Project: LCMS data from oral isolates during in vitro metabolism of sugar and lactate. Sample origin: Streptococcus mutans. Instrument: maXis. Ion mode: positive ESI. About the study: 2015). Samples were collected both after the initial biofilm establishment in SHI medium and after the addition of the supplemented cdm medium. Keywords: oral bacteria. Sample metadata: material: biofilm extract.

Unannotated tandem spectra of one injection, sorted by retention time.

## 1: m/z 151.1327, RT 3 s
strong (>30%): 135.104
medium (5-30%): 94.065 105.058 107.079 110.976 120.078 121.092 132.002 134.096 134.136 136.106 140.111 151.132
weak (<5%): 136.028

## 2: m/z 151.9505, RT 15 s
strong (>30%): 135.104 150.127
medium (5-30%): 120.080 134.096 136.108
weak (<5%): 100.990 105.068 105.968 106.069 107.083 109.958 110.925 120.030 130.037 130.965 136.077 146.062 150.010

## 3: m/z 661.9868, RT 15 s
strong (>30%): 659.981
medium (5-30%): 238.997 289.985 312.006 394.057 477.883 527.700 533.463 551.091 554.343 555.895 558.931 572.616 586.408 587.315 621.482 622.003 661.984

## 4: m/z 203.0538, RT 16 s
strong (>30%): 131.001 156.035 203.052
medium (5-30%): 111.020 112.029 117.021 126.025 132.007 138.972 142.970 147.031 149.012 154.950 156.985 160.981 165.042 191.022 200.974

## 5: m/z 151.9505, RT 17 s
strong (>30%): 135.031 150.127
medium (5-30%): 110.035 119.017 120.080 132.105 134.096 135.104 136.014 136.107 150.075
weak (<5%): 119.037 119.068 123.088 131.999 134.047 136.034 149.933

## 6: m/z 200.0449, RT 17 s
strong (>30%): 111.021 131.001 147.030 156.036
medium (5-30%): 94.042 110.015 110.944 112.991 117.020 124.030 126.025 127.041 137.047 138.046 153.064 155.026 164.046 191.019

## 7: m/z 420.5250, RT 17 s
strong (>30%): 132.101 149.010 160.008 161.962 174.997 189.974 194.960 211.006 247.050 256.986 257.037 290.930 292.951 303.010 307.984 330.037 347.033 377.016

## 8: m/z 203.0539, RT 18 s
strong (>30%): 131.001 147.030 156.035 203.052
medium (5-30%): 97.030 108.016 108.963 112.028 113.033 114.068 120.027 138.025 156.985 158.043 165.042 172.978 191.025 201.088

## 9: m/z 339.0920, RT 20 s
strong (>30%): 159.027 337.104 337.267
medium (5-30%): 121.041 154.948 154.966 160.030 177.038 179.003 199.992 203.051 216.984 221.035 249.038 259.965 290.080 299.068 337.194

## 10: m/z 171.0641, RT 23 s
strong (>30%): 134.060 152.072 171.064
medium (5-30%): 108.049 110.974 111.017 121.061 132.001 133.016 134.018 135.060 137.047 140.045 150.017 150.983 153.073 156.985 169.075

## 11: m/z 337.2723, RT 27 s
strong (>30%): 155.082 156.979 337.268
medium (5-30%): 101.952 106.072 123.042 136.072 154.048 159.025 174.993 185.093 193.004 202.133 249.024 250.037 293.057 298.031 335.255

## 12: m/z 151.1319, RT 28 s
strong (>30%): 135.104
medium (5-30%): 90.975 110.038 120.081 129.985 134.096 136.106 139.066 148.111 151.131
weak (<5%): 103.056 109.065 118.068 119.068 124.008 132.003 133.004 136.017

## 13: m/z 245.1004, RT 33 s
strong (>30%): 245.099
medium (5-30%): 120.080 125.039 153.066 153.103 154.070 157.063 167.031 170.057 181.059 181.098 188.958 189.968 198.137 198.982 200.042 204.970 229.066

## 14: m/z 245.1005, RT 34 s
strong (>30%): 181.097 245.098
medium (5-30%): 111.057 120.078 125.071 130.998 141.961 153.067 155.025 170.002 171.135 215.046 218.010 229.063 230.073
weak (<5%): 154.075 182.100 243.075

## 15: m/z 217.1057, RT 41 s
strong (>30%): 217.105
medium (5-30%): 86.988 124.042 131.003 146.999 151.068 170.065 174.991 177.007 189.053 193.006 194.969 213.075
weak (<5%): 134.958 139.086 154.082 166.982

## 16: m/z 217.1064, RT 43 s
strong (>30%): 217.104
medium (5-30%): 100.990 124.992 128.986 130.921 136.058 149.014 152.953 156.137 165.095 168.082 172.113 175.031 177.004 197.092 198.096 200.992 209.090

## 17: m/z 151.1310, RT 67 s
strong (>30%): 134.095 135.103
medium (5-30%): 92.063 94.070 106.038 107.083 110.034 111.078 116.000 120.082 122.061 129.018 132.006 135.043 136.108 148.111 149.120 151.133

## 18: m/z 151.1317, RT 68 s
strong (>30%): 134.096 135.104
medium (5-30%): 104.053 106.064 107.054 110.009 119.072 120.080 121.082 122.083 128.989 133.087 135.042 136.104 137.106 151.130
weak (<5%): 132.003

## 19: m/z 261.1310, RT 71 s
strong (>30%): 167.081 261.131
medium (5-30%): 104.004 139.050 142.018 149.011 153.135 154.070 195.076 196.082 200.899 213.085 216.057 221.029 222.057 239.135 243.081 252.071

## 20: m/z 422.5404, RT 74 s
strong (>30%): 130.999 143.881 239.006 250.024 252.890 257.985 258.040 273.080 290.056 317.961 321.049 331.948 341.193 350.113 377.014 377.221 386.994 396.102

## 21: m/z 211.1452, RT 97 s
strong (>30%): 211.142
medium (5-30%): 109.098 116.966 123.086 127.074 131.167 134.939 137.053 138.127 143.996 148.094 150.971 153.069 154.076 180.928 186.966 192.937 204.981

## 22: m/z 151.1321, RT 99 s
strong (>30%): 135.104
medium (5-30%): 94.063 100.024 110.012 119.018 119.072 120.079 121.026 132.002 134.097 136.105 137.102 142.075 149.009 151.129
weak (<5%): 78.038 99.053 112.953

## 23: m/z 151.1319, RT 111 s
strong (>30%): 135.104 151.132
medium (5-30%): 106.005 107.071 109.009 115.054 118.069 118.944 120.081 121.087 129.996 131.001 132.002 134.098 136.106
weak (<5%): 110.977 143.183

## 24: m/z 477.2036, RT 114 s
strong (>30%): 283.105
medium (5-30%): 131.003 189.021 235.076 253.082 269.055 281.082 284.111 299.092 317.105 318.100 373.059 446.542 455.557
weak (<5%): 138.102 179.003 197.126 335.085

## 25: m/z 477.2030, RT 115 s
strong (>30%): 283.106 299.090
medium (5-30%): 171.993 225.071 251.061 271.095 278.095 280.096 281.076 282.109 284.108 285.088 289.108 300.099 317.096 447.030
weak (<5%): 282.818 381.999

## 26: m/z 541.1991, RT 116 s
strong (>30%): 283.105
medium (5-30%): 284.109 299.066 317.081 318.083 335.092 345.075 346.077 363.087
weak (<5%): 136.002 223.114 300.077 301.116 329.094 336.094 346.156 347.081 364.091

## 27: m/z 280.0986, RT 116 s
strong (>30%): 97.102 131.006 137.011 141.140 165.020 166.040 169.137 176.010 180.046 197.130 231.046 234.108 236.110 240.118 246.113 249.116 275.113 280.099

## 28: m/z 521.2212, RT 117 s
strong (>30%): 261.122
medium (5-30%): 107.048 136.077 155.079 262.125 299.087 317.101 521.216
weak (<5%): 137.077 197.125 233.126 235.072 263.127 343.104 346.159 477.199 495.209 519.213

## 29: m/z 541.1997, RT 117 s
strong (>30%): 283.105
medium (5-30%): 284.109 299.070 317.080 318.082 335.091 345.074 346.076 363.087
weak (<5%): 300.072 346.157 364.085

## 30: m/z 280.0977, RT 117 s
strong (>30%): 105.040 107.048 123.084 147.018 151.117 156.062 165.026 197.133 212.953 219.107 220.107 221.059 237.117 242.043 243.122 250.094 261.121 280.098
